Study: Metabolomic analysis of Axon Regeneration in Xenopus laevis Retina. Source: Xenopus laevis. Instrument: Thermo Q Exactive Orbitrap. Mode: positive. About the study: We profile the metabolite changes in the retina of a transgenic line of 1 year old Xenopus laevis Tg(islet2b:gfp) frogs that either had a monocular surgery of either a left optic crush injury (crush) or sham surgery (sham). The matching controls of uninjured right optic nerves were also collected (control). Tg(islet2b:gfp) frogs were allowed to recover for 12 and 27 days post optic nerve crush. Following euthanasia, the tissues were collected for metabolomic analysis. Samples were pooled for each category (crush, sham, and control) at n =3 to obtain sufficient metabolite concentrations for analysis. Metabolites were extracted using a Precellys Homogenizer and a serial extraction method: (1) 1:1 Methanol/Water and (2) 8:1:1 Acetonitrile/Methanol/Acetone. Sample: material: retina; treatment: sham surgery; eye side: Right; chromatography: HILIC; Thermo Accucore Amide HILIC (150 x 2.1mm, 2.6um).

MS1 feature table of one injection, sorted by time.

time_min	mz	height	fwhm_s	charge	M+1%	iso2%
4.15	140.0945	8.8e4	30	-	-	-
4.15	314.3041	7.8e4	12	-	-	-
4.15	130.1053	7.0e4	28	-	-	-
4.16	72.0813	5.8e5	26	-	-	-
4.16	124.0966	1.7e5	119	-	-	-
4.16	115.0865	1.3e5	51	-	-	-
4.16	114.0913	1.2e5	132	-	-	-
4.18	168.1226	1.3e5	94	-	-	-
4.20	212.9853	8.2e4	24	-	-	-
4.22	90.0916	6.3e5	15	-	-	-
4.23	120.0555	3.0e5	58	-	-	-
4.23	134.0808	2.3e5	69	-	-	-
4.23	77.0713	1.1e5	20	-	-	-
4.25	129.1020	9.6e5	36	-	-	-
4.25	196.0033	6.6e5	17	1	7	-
4.25	71.0245	4.5e5	35	-	-	-
4.25	131.0812	4.4e5	30	-	-	-
4.25	101.0711	3.8e5	59	-	-	-
4.25	69.0453	2.2e5	41	-	-	-
4.25	237.0296	1.8e5	29	-	-	-
4.25	109.0761	1.8e5	43	-	-	-
4.25	146.1171	1.6e5	13	-	-	-
4.25	278.0662	1.6e5	6	2	38	-
4.25	225.0712	1.3e5	22	-	-	-
4.25	171.1122	1.3e5	15	-	-	-
4.25	124.0867	1.2e5	91	-	-	-
4.25	165.0504	1.1e5	13	-	-	-
4.25	139.0862	1.0e5	28	-	-	-
4.25	90.0552	9.3e4	68	-	-	-
4.25	114.1043	8.7e4	19	-	-	-
4.25	206.0768	8.0e4	20	-	-	-
4.25	146.0807	7.4e4	35	-	-	-
4.27	82.0485	5.1e5	4	-	-	-
4.32	95.0242	5.9e5	136	-	-	-
4.34	85.0400	7.3e4	97	-	-	-
4.37	84.0578	5.6e5	10	-	-	-
4.37	241.0487	4.3e5	37	-	-	-
4.37	98.0432	1.4e5	130	-	-	-
4.37	81.0464	1.1e5	7	-	-	-
4.43	153.0897	1.2e6	6	-	-	-
4.43	196.0033	6.7e5	13	-	-	-
4.43	181.0278	2.0e5	34	-	-	-
4.43	222.0542	1.5e5	32	-	-	-
4.43	127.0864	1.0e5	47	-	-	-
4.43	77.0713	1.0e5	7	-	-	-
4.43	161.1643	9.7e4	18	-	-	-
4.44	319.1351	1.3e5	18	-	-	-
4.44	200.0224	9.9e4	29	-	-	-
4.46	79.9901	5.2e5	20	-	-	-
4.50	96.0558	2.8e5	51	-	-	-
4.50	103.0584	1.4e5	104	-	-	-
4.50	77.0714	9.7e4	24	-	-	-
4.53	197.0002	2.0e5	4	-	-	-
4.53	210.1693	1.4e5	140	-	-	-
4.53	108.0808	8.1e4	104	-	-	-
4.53	238.0265	7.3e4	10	-	-	-
4.55	83.0533	7.5e4	14	-	-	-
4.57	199.0005	1.7e5	47	-	-	-
4.57	169.1330	1.6e5	35	-	-	-
4.57	183.1617	1.4e5	6	-	-	-
4.57	125.0707	1.0e5	44	-	-	-
4.57	256.0241	9.5e4	26	-	-	-
4.57	363.1611	9.1e4	15	-	-	-
4.57	200.9960	7.8e4	7	-	-	-
4.57	358.2058	7.1e4	8	-	-	-
4.58	157.0967	4.9e5	7	-	-	-
4.58	196.1438	4.3e5	7	1	12	-
4.58	352.1811	3.1e5	18	-	-	-
4.58	69.0452	2.6e5	7	-	-	-
4.58	124.0755	9.5e4	48	-	-	-
4.58	275.1090	7.9e4	16	-	-	-
4.58	298.1850	7.5e4	7	-	-	-
4.60	135.1206	7.6e4	17	-	-	-
4.62	96.0576	7.0e4	21	-	-	-
4.64	122.0963	3.1e5	127	1	9	-
4.64	136.1117	2.2e5	42	1	11	-
4.64	82.0656	1.3e5	52	-	-	-
4.64	240.1433	6.9e4	50	-	-	-
4.65	222.1692	5.2e5	18	-	-	-
4.67	100.0395	2.1e5	14	-	-	-
4.67	156.1378	1.7e5	106	-	-	-
4.69	83.0529	9.2e4	12	-	-	-
4.71	90.0916	7.9e5	31	-	-	-
4.71	212.1485	3.9e5	53	-	-	-
4.71	99.0919	1.1e5	8	-	-	-
4.71	302.2871	9.0e4	9	-	-	-
4.71	216.1951	7.6e4	9	-	-	-
4.71	305.1559	7.5e4	17	-	-	-
4.72	134.1172	1.2e6	9	-	-	-
4.72	97.0762	1.1e6	9	1	7	-
4.72	102.1279	1.1e6	55	1	7	-
4.72	79.9901	1.0e6	19	-	-	-
4.72	273.1662	7.0e5	7	1	14	-
4.72	337.1451	6.3e5	8	1	18	-
4.72	85.0764	4.7e5	7	-	-	-
4.72	256.2989	4.5e5	8	-	-	-
4.72	115.1229	3.7e5	7	-	-	-
4.72	332.3299	3.5e5	8	1	25	-
4.72	69.0453	3.5e5	12	-	-	-
4.72	182.1898	3.4e5	10	1	14	-
